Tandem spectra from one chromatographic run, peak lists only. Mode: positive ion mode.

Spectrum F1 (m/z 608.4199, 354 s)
357.279	100
358.282	25
449.257	21
431.249	13
467.269	9
450.258	7
403.271	6
468.272	5
412.274	4

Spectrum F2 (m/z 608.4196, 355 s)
357.280	100
358.282	28
449.257	27
431.247	18
467.263	13
403.267	6
450.261	6
339.268	6
432.251	6

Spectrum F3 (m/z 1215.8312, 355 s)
823.540	100
824.543	53
825.548	16
829.556	10
431.256	5
437.264	5

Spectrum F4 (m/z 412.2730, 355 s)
357.278	100
358.281	26
395.227	11
339.266	11
275.200	9
211.149	7
195.137	6
161.130	6
243.212	6
321.259	5
261.185	5
396.228	5
229.196	5
247.171	5
203.177	5
133.100	5
249.183	5
121.099	4
215.180	4

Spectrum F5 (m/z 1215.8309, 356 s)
823.540	100
824.542	50
825.544	16
829.555	15
437.263	6
431.254	4
830.565	4

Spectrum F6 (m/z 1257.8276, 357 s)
473.242	100
475.239	26
474.243	24
865.538	6
476.244	6

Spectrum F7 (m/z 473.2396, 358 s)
415.282	100
431.245	62
80.948	43
437.265	35
449.263	22
395.226	22
413.242	18
82.946	16
422.215	11
250.723	9
432.239	9
455.291	8
438.263	8
359.281	7
389.164	7
143.086	7
416.287	7
433.294	7
140.068	6
420.258	6
441.753	6
259.053	5
451.270	5
357.282	5
467.245	5
415.159	5
313.121	4
349.191	4

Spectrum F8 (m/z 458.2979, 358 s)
415.281	100
416.284	33
433.289	17
449.258	10
357.280	8
431.254	4

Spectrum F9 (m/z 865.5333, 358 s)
473.241	100
437.261	29
475.237	23
80.948	16
476.242	15
474.237	12
472.964	8
454.178	7
509.229	7
129.102	7
474.187	7
478.223	7
625.985	7
438.264	6
597.018	6
541.216	6
120.079	6
468.177	6
743.223	6
249.054	5
258.112	5
496.207	5
256.075	5
431.231	5
627.379	5
337.264	5
510.187	5
116.918	5

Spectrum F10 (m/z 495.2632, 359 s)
437.262	100
449.259	22
432.244	13
431.243	11
354.200	10
236.927	10
149.999	10
459.019	10
431.502	9
203.021	9
311.105	8
393.143	8
456.271	8
207.096	8
341.159	8
380.256	8
234.178	8
415.270	7
422.737	7
450.252	7
158.971	7
433.284	7
438.284	7
195.073	6
416.262	6
162.922	6
368.043	6
291.129	6

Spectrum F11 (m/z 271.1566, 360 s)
186.223	100
173.145	34
174.140	32
153.051	28
188.220	28
133.099	26
131.000	24
140.960	24
230.253	23
123.118	22
172.121	22
260.934	21
106.086	19
117.934	19
184.954	18
224.990	18
269.206	18
224.911	17
96.102	16
254.250	15
169.047	12

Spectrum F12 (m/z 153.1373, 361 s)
153.137	100
96.080	18
135.028	10
111.090	9
113.110	8
125.108	7
98.085	7

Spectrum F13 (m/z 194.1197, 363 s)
135.043	100
107.049	53
136.049	18
77.040	12
116.977	11
122.087	11
93.071	10
104.020	9
95.049	9
118.080	9
111.978	8
105.072	8
113.939	8
133.063	7
136.028	7
167.021	4

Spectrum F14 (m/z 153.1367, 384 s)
153.140	100
96.081	17
125.101	11
137.117	10
151.127	8
112.090	7
126.112	7
111.081	6
111.094	5

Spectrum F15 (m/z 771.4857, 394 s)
771.481	100
362.919	25
226.949	20
437.204	20
158.966	18
200.952	16
378.910	16
361.152	16
362.857	15
232.916	15
142.940	12
252.883	12
153.075	11
357.280	11
277.150	11
141.050	11
352.905	11
699.117	11
159.996	11
227.952	11
441.312	11
661.381	11
376.069	10
364.851	9
432.877	9
498.896	9
639.778	9
295.946	9

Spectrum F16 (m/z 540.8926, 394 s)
200.951	100
358.837	16
201.009	13
180.108	13
345.239	13
270.986	10
311.292	10
336.918	10
158.961	10
283.259	10
267.061	9
158.117	9
539.349	9
174.129	8
497.243	8
337.939	7
421.251	7
487.182	7
226.876	7
293.246	7
479.256	7
256.264	6
310.922	6
539.325	6
313.058	6
538.524	6
262.869	5
538.267	5

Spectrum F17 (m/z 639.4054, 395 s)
639.410	100
352.917	8
161.133	7
524.346	7
635.899	6
184.077	6
128.955	6
226.951	6
140.067	6
305.079	6
477.387	6
161.017	6
151.052	6
228.870	5
447.076	5
628.583	5
128.079	5
381.133	5
574.251	5
262.859	5
91.982	4
271.098	4
439.201	4
637.355	4
216.092	4
344.149	4
387.206	4
200.954	4

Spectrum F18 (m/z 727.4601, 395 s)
727.459	100
252.875	15
184.887	10
320.871	9
80.943	9
158.963	9
165.051	8
388.234	7
90.978	7
218.924	6
685.438	6
355.123	6
375.187	6
264.924	6
447.300	6
724.451	5
128.952	5
291.071	5
242.935	5
483.824	5
725.151	5
353.268	5
420.898	4
419.137	4
481.333	4
478.206	4
352.788	3

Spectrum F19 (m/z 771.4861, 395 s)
771.484	100
226.949	81
362.925	20
294.937	16
437.197	16
357.277	12
405.202	12
336.921	11
709.203	11
321.144	11
458.891	11
488.885	11
288.203	10
430.838	9
566.903	9
153.090	9
428.895	9
362.115	8
432.857	8
128.958	8
140.971	8
258.027	8
190.166	8
292.963	8
373.157	8
707.188	8
230.197	7
438.185	7

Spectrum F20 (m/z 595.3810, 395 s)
595.384	100
252.874	16
184.888	15
320.865	10
306.089	8
296.147	8
216.953	8
128.953	6
190.930	6
158.969	6
271.151	6
326.833	5
509.270	5
295.153	5
327.080	5
200.951	5
283.263	5
488.899	5
264.925	4
415.919	4
284.843	4

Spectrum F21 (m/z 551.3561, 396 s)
551.357	100
345.237	13
437.264	10
128.953	9
230.111	8
239.128	8
277.059	8
148.966	7
164.155	6
548.356	6
80.946	6
548.489	6
170.098	5
346.869	5
302.867	5
473.360	5
377.221	5
544.374	4
540.569	4

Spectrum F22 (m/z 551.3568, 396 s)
551.355	100
438.282	9
323.253	8
287.146	6
270.112	6
331.172	6
507.275	6
258.084	6
299.343	6
512.479	6
505.257	5
184.887	5
302.862	5
437.258	4
146.001	4
467.252	4
378.243	4
432.286	4
317.201	4
466.251	4
491.309	4
465.232	4
548.431	3
462.876	3
549.391	3

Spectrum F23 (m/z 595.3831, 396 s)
595.384	100
200.955	10
252.879	8
244.127	7
311.297	7
534.321	6
158.963	6
215.090	6
502.147	6
312.323	6
249.113	5
323.174	5
411.305	5
107.090	4
258.916	4
345.229	4
331.175	4
246.103	4
161.054	4
370.890	4
184.888	4
477.371	4
592.564	4
509.259	3
410.096	3
213.049	3
320.866	3
536.993	3

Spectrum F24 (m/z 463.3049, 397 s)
463.304	100
184.886	12
303.222	11
226.967	8
377.190	8
220.074	8
156.985	7
90.972	7
419.178	7
323.181	7
171.114	6
443.328	6
203.031	6
461.277	5
337.158	5
269.019	5
158.958	4
165.045	4
461.419	4

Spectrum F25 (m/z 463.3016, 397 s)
463.301	100
178.134	13
167.045	10
339.181	10
90.976	9
184.885	9
91.980	9
215.119	9
284.844	9
352.165	8
132.989	8
122.948	7
158.965	7
211.136	7
415.162	7
135.004	6
83.058	5
284.811	5
300.070	5
262.922	5
377.195	5

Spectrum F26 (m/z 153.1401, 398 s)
153.139	100
125.106	18
96.082	11
110.066	8
123.060	6
136.089	5
98.062	5
84.080	5
111.097	5
99.082	4
109.074	3
82.944	3
98.083	3

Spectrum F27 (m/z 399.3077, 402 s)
399.310	100
203.183	11
343.152	10
185.892	9
379.333	8
125.087	8
319.083	8
147.003	8
189.020	7
203.071	7
273.105	7
299.242	5
184.880	5
343.228	5

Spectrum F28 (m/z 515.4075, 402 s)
283.267	100
513.430	69
512.513	52
256.267	50
242.859	47
138.099	38
224.884	37
257.270	34
287.153	33
175.030	32
197.129	32
252.873	32
258.088	31
128.954	29
185.898	28
247.130	28
124.052	27
158.973	27
225.075	26
229.159	26
294.064	26
270.930	25
312.160	25
353.067	25
476.198	22
246.105	21
271.195	21
303.885	21

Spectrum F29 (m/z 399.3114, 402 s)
399.309	100
184.074	16
335.255	11
83.048	10
197.075	10
211.113	10
287.125	9
181.158	9
191.101	8
348.651	8
245.728	5

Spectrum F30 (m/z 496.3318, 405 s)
158.964	100
226.950	68
90.976	66
496.332	58
132.975	14
257.977	13
80.947	13
332.267	12
120.971	12
488.862	11
254.875	11
311.217	11
456.202	11
366.256	10
387.128	10
185.889	10
295.094	10
313.281	10
281.130	10
419.101	9
353.265	9
375.172	9
226.874	9
84.063	8
247.166	8
315.199	8
437.264	7
452.208	7

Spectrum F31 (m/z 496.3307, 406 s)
226.951	100
158.965	90
496.332	63
90.977	62
152.005	12
212.200	10
296.230	10
226.868	9
181.121	9
453.294	9
463.246	9
184.891	9
359.227	9
279.178	9
160.023	8
148.950	8
244.845	8
430.103	7
493.207	7
78.977	7
227.955	7
357.149	7
192.930	7
314.832	6
382.866	6
84.066	6
325.154	5
493.274	5

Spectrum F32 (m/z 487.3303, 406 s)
90.979	100
485.346	58
228.224	55
158.963	46
194.959	45
438.255	44
349.267	42
398.181	42
151.034	40
193.066	40
284.804	40
485.267	39
80.952	36
185.891	36
346.250	36
216.944	28
209.080	27
356.133	26
256.260	25
226.954	23

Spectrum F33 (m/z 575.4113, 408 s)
575.409	100
200.950	10
437.258	9
441.296	8
573.298	8
164.039	7
483.290	6
128.955	5
503.973	5
172.957	5
443.339	5
438.199	5
310.836	5
406.768	5
335.917	5
90.976	5
223.088	5
265.119	5
537.248	5
281.052	4
347.249	4
165.013	4
573.408	4
558.359	4
346.792	4
373.267	4
438.258	4
511.261	4

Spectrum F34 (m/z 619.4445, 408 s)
540.003	100
619.443	89
558.009	59
477.998	35
413.979	31
393.970	27
475.980	22
478.992	19
541.007	18
289.946	17
455.988	16
415.961	16
125.994	15
457.984	14
351.954	14
269.941	13
226.948	13
437.235	13
575.712	13
395.964	12
244.930	11
330.877	10
441.226	10
478.963	10
560.401	10
617.266	10
334.941	10
579.417	10

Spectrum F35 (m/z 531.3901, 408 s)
531.394	100
226.950	29
200.955	23
158.967	22
473.352	11
249.088	10
296.194	9
214.012	8
449.222	8
496.340	8
527.288	8
523.332	8
242.845	8
246.071	8
283.264	8
347.139	8
328.891	7
343.213	7
83.061	7
212.239	6
128.953	6
464.871	6
219.140	5
284.263	5
286.914	5
403.209	5
229.152	4
529.470	4

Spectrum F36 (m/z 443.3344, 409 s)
443.333	100
128.953	11
214.973	8
359.040	7
83.083	7
149.047	7
373.255	6
385.180	5
184.884	5
343.990	5
282.840	4
166.923	4
304.854	4
441.307	4

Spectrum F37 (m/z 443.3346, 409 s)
443.337	100
128.954	15
377.247	12
261.134	8
286.847	6
251.121	6
175.016	6
201.109	6
244.145	6
225.034	5
192.028	5
170.029	5
311.117	5
284.846	5
90.973	5
373.238	4
214.247	4
275.125	4
359.166	4
360.026	4
441.200	4
279.039	3

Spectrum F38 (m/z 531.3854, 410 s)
531.382	100
158.966	31
283.261	23
226.958	16
324.148	11
90.978	10
529.343	10
222.977	10
484.255	9
264.167	9
178.091	9
311.297	8
384.050	8
461.342	7
528.382	7
301.124	7
399.210	7
128.952	7
364.423	6
445.363	6
326.984	6
409.337	5
528.499	5
529.389	5
291.276	5
312.296	5
200.955	5
226.877	5

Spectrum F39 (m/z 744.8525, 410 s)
200.951	100
336.925	41
264.932	20
404.916	18
626.826	17
352.921	15
226.949	15
301.067	14
675.543	14
704.962	13
265.928	12
177.162	11
362.918	11
472.941	11
272.944	11
636.060	10
706.023	10
470.809	10
542.987	10
83.060	9
709.926	9
132.986	9
672.963	9
128.950	8
254.950	8
242.943	8
459.280	8
241.013	8

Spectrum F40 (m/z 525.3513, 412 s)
525.352	100
523.605	37
522.600	30
184.891	29
320.874	21
90.975	17
399.976	16
252.871	12
363.108	12
240.268	10
489.257	9
523.411	9
346.960	8
182.890	8
248.972	7
283.226	7
523.327	7
226.954	7
438.223	6
218.922	6
105.113	6
382.836	6
522.496	6
456.226	6
348.149	5
391.074	5
477.199	5
523.163	5

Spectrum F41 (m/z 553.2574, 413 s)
553.256	100
550.630	82
551.633	27
437.268	9
226.952	9
158.963	8
551.358	8
80.942	7
281.986	7
90.978	6
283.970	6
416.375	6
258.231	6
438.189	6
541.047	6
551.392	6
304.211	5
329.207	5
226.876	5
537.536	5
283.009	5
419.178	5
413.305	5
284.265	5
398.987	4
484.004	4
550.340	4
221.105	4

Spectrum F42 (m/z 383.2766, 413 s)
383.274	100
184.889	13
239.185	13
237.112	12
343.222	10
340.361	10
368.060	10
163.145	9
381.261	9
95.083	8
337.056	7
299.215	6

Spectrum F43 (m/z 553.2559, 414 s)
553.255	100
550.633	33
551.632	19
80.949	4
419.179	4
158.963	3
215.070	3
420.182	2
421.192	2
205.138	2
298.345	2
487.252	2
551.339	2
551.579	2
369.219	2
226.952	2
275.094	2
357.152	2
90.976	2
210.991	2
252.970	2
464.264	2
373.928	2
128.952	2
285.007	2
510.973	2
475.320	2
546.402	2

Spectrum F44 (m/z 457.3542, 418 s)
457.352	100
184.891	17
415.295	10
375.149	9
181.116	8
283.265	8
455.272	8
252.873	7
158.973	7
252.087	7
128.953	7
273.181	7
318.101	7
204.141	7
254.979	6
386.306	6
380.186	6
438.233	6
251.952	6
455.333	6
126.034	5
240.918	5
316.104	5
454.300	5

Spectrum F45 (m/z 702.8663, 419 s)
226.952	100
158.965	19
90.976	18
362.920	15
227.957	11
243.136	6
528.171	5
699.496	5
700.558	5
445.310	4
502.200	4
538.193	4

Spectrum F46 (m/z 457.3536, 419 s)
457.349	100
184.888	31
200.196	7
111.112	6
455.288	6
252.878	6
163.148	6
232.922	5
175.068	5
256.261	4
183.080	4
322.246	4
119.088	4
312.181	4
151.074	3
283.266	3
324.866	3

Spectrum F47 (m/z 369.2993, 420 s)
369.300	100
184.886	23
149.000	10
104.995	10
275.115	9
153.087	9
326.312	9
284.295	7
309.168	6
123.117	5
287.277	5

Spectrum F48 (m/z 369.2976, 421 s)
369.295	100
133.104	10
285.015	9
200.032	8
223.088	7
81.031	7
88.075	7
186.916	6
184.887	6
324.318	6
104.995	6
302.136	5
299.059	5
155.106	5

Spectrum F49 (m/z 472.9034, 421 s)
200.950	100
471.332	41
405.227	18
309.252	15
303.161	13
329.930	11
399.337	11
301.221	10
226.952	9
170.089	9
90.975	8
429.307	8
156.018	7
251.060	6
254.150	6
385.220	5

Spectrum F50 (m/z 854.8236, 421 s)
310.928	100
378.914	59
446.904	58
226.954	36
200.953	34
174.953	26
514.890	23
158.964	22
336.927	22
242.935	17
560.180	14
148.952	13
475.226	11
852.588	11
90.980	11
157.026	11
453.248	10
524.852	10
591.857	10
226.994	9
402.885	9
451.070	9
452.867	9
515.903	9
717.967	9
430.922	9
445.241	8
491.257	8

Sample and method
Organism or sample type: Lactobacillus gasseri
Acquired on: maXis
Run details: method: polar C18 reverse phase, positive ESI, maXis Q-ToF; medium: reinforced clostridial medium with bile salts; strain: Lactobacillus gasseri EX336960VC15; extract: methanol; time: 72 h anaerobic incubation; material: bacterial culture
Data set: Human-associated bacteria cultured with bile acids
